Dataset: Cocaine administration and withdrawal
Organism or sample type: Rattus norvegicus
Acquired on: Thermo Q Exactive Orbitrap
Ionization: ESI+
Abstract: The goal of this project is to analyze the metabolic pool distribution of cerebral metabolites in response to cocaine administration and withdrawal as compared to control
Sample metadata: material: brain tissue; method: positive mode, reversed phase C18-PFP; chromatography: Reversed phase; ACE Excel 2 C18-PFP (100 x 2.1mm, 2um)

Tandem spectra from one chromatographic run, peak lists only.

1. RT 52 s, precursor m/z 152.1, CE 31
Mass | 135.1 | 134.2 | 133.1 | 124.2 | 123.1 | 110.1 | 109.2 | 108.1 | 107.1 | 105.1 | 95.2 | 93.2 | 91.1 | 89.1
intensity | 100 | 26 | 29 | 12 | 67 | 10 | 56 | 9 | 85 | 6 | 6 | 6 | 5 | 7

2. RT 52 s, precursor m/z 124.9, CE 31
Mass | 108.1 | 107.2 | 105.9 | 98.0 | 97.2 | 96.2 | 95.1 | 83.2 | 82.1 | 81.2 | 79.1 | 69.2 | 68.1 | 67.3
intensity | 17 | 100 | 28 | 6 | 85 | 18 | 8 | 8 | 15 | 19 | 12 | 11 | 11 | 5

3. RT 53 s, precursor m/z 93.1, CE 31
Mass | 75.2 | 57.2
intensity | 100 | 8

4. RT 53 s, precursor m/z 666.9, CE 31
Mass | 649.3 | 648.6 | 647.6 | 636.2 | 630.4 | 577.6 | 558.4 | 551.1 | 486.8 | 431.6 | 416.2 | 299.2 | 263.0 | 223.4
intensity | 59 | 31 | 100 | 21 | 38 | 16 | 16 | 10 | 14 | 63 | 12 | 19 | 19 | 27

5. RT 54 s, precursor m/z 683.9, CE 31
Mass | 666.6 | 649.0 | 648.2 | 622.2 | 585.0 | 521.2 | 487.2 | 486.4 | 429.0 | 355.0 | 341.2 | 324.9 | 267.0 | 221.2
intensity | 10 | 40 | 12 | 9 | 6 | 6 | 24 | 100 | 38 | 11 | 34 | 23 | 29 | 10

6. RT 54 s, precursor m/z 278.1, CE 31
Mass | 260.1
intensity | 100

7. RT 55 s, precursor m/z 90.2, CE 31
Mass | 90.2 | 73.2 | 72.1 | 63.2 | 62.1 | 61.4 | 60.2 | 57.5
intensity | 2 | 10 | 100 | 3 | 31 | 30 | 3 | 3

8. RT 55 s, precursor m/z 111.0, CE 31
Mass | 111.1 | 95.3 | 94.4 | 93.1 | 84.1 | 83.1 | 81.0 | 75.2 | 69.2 | 68.1 | 67.1 | 64.7
intensity | 20 | 8 | 3 | 70 | 4 | 100 | 3 | 2 | 51 | 15 | 7 | 5

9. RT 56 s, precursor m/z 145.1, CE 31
Mass | 127.0 | 103.2 | 99.1 | 86.2 | 85.1
intensity | 68 | 5 | 9 | 6 | 100

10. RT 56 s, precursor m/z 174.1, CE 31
Mass | 155.8 | 155.0 | 114.1 | 112.1 | 70.1
intensity | 14 | 2 | 100 | 4 | 5

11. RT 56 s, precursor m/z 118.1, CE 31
Mass | 72.1
intensity | 100

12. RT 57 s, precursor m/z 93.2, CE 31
Mass | 75.0 | 57.2
intensity | 100 | 14

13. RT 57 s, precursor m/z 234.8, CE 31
Mass | 217.1 | 216.4 | 118.2 | 72.2
intensity | 7 | 3 | 100 | 3

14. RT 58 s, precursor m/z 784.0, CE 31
Mass | 666.8 | 648.7 | 504.6 | 486.7 | 485.8 | 342.7 | 325.0 | 324.3 | 289.0 | 271.0
intensity | 8 | 18 | 8 | 91 | 11 | 3 | 100 | 9 | 6 | 5

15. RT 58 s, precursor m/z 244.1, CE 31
Mass | 112.2
intensity | 100

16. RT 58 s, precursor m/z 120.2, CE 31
Mass | 102.1 | 74.2 | 73.1 | 72.2
intensity | 5 | 20 | 60 | 100

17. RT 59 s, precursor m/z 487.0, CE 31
Mass | 244.0
intensity | 100

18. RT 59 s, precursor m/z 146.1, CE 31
Mass | 146.3 | 130.1 | 129.1 | 128.1 | 127.1 | 111.1 | 105.2 | 104.1 | 99.1 | 88.1 | 87.1 | 86.2 | 85.1 | 60.1
intensity | 2 | 2 | 42 | 100 | 34 | 2 | 2 | 66 | 7 | 2 | 82 | 33 | 36 | 13

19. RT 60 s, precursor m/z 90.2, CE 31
Mass | 73.2 | 72.1 | 62.2 | 61.4 | 60.4
intensity | 7 | 100 | 30 | 11 | 6

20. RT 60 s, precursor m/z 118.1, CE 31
Mass | 72.1
intensity | 100

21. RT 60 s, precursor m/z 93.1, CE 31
Mass | 75.1 | 57.1
intensity | 100 | 11

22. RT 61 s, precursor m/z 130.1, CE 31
Mass | 112.1 | 84.1
intensity | 20 | 100

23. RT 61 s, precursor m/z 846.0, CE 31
Mass | 828.8 | 817.5 | 814.9 | 810.9 | 723.4 | 705.0 | 704.2 | 666.8 | 649.1 | 648.3 | 641.1 | 554.1 | 486.6 | 325.0
intensity | 57 | 22 | 30 | 91 | 83 | 52 | 37 | 100 | 28 | 67 | 30 | 55 | 46 | 32

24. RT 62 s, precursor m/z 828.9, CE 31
Mass | 811.6 | 810.8 | 661.2 | 648.9 | 648.1 | 612.4 | 487.1 | 486.4 | 324.9 | 324.0 | 241.1
intensity | 57 | 100 | 18 | 22 | 10 | 17 | 52 | 79 | 27 | 9 | 12

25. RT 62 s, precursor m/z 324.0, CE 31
Mass | 112.1
intensity | 100

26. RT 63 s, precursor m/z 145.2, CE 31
Mass | 127.0 | 103.1 | 99.1 | 86.2 | 85.1
intensity | 65 | 5 | 8 | 6 | 100

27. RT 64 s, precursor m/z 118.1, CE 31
Mass | 72.1
intensity | 100

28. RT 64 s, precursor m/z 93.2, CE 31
Mass | 75.1 | 57.1
intensity | 100 | 12

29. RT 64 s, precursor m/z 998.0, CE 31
Mass | 828.7 | 810.8 | 666.8 | 648.7 | 648.1 | 612.7 | 504.8 | 486.8 | 486.0 | 450.8 | 325.0 | 288.9
intensity | 5 | 14 | 9 | 54 | 11 | 2 | 4 | 100 | 22 | 4 | 70 | 4

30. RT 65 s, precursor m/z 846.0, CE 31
Mass | 828.9 | 810.3 | 686.4 | 662.1 | 605.2 | 491.7 | 450.8 | 325.0 | 270.1
intensity | 80 | 69 | 48 | 32 | 74 | 100 | 45 | 38 | 55
